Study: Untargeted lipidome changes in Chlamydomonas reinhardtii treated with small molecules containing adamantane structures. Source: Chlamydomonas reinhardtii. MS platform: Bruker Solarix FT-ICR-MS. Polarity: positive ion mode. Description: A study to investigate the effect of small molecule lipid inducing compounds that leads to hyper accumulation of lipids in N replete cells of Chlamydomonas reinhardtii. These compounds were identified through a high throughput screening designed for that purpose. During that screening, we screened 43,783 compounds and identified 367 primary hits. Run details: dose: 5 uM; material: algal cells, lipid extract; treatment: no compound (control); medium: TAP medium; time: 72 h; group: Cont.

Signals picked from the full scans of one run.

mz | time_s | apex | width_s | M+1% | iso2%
898.672 | 1653 | 3.6e6 | 20 | - | -
820.721 | 1653 | 2.4e6 | 12 | - | -
1612.197 | 1654 | 3.3e6 | 9 | - | -
436.375 | 1654 | 2.5e6 | 23 | - | -
391.307 | 1654 | 4.9e6 | 3 | - | -
391.378 | 1654 | 4.4e6 | 3 | - | -
423.366 | 1654 | 4.1e6 | 17 | 20 | -
898.760 | 1654 | 3.7e6 | 27 | 68 | -
195.678 | 1654 | 3.6e6 | 4 | - | -
1928.101 | 1655 | 4.2e6 | 19 | - | -
914.698 | 1655 | 2.5e6 | 19 | - | -
899.676 | 1655 | 2.3e6 | 20 | - | -
887.672 | 1655 | 1.7e6 | 19 | - | -
820.644 | 1655 | 1.7e6 | 13 | - | -
748.573 | 1656 | 4.4e6 | 11 | 46 | -
788.644 | 1656 | 3.2e6 | 3 | - | -
1185.000 | 1656 | 2.5e6 | 35 | 83 | 44
914.790 | 1656 | 2.5e6 | 26 | - | -
1645.882 | 1656 | 2.2e6 | 5 | - | -
898.602 | 1656 | 2.1e6 | 27 | 59 | -
1459.876 | 1656 | 2.0e6 | 29 | - | -
849.749 | 1657 | 3.6e6 | 5 | - | -
737.555 | 1657 | 1.9e6 | 7 | - | -
1652.678 | 1657 | 1.8e6 | 4 | - | -
873.471 | 1657 | 1.8e6 | 89 | - | -
760.526 | 1658 | 5.2e6 | 16 | - | -
732.563 | 1658 | 3.0e6 | 45 | - | -
1457.862 | 1658 | 7.0e6 | 70 | - | -
846.542 | 1658 | 4.8e6 | 18 | 59 | -
647.040 | 1658 | 2.2e6 | 7 | - | -
1637.387 | 1659 | 7.7e6 | 17 | 117 | 74
423.355 | 1659 | 5.4e6 | 16 | 54 | -
436.361 | 1659 | 4.9e6 | 17 | 61 | -
1637.863 | 1659 | 3.1e6 | 16 | - | -
1610.859 | 1659 | 3.0e6 | 18 | 110 | -
391.880 | 1659 | 3.0e6 | 5 | - | -
1652.725 | 1659 | 2.1e6 | 3 | - | -
1447.006 | 1659 | 1.9e6 | 8 | - | -
872.549 | 1660 | 7.4e6 | 70 | 53 | -
1611.148 | 1660 | 4.5e6 | 9 | 112 | 79
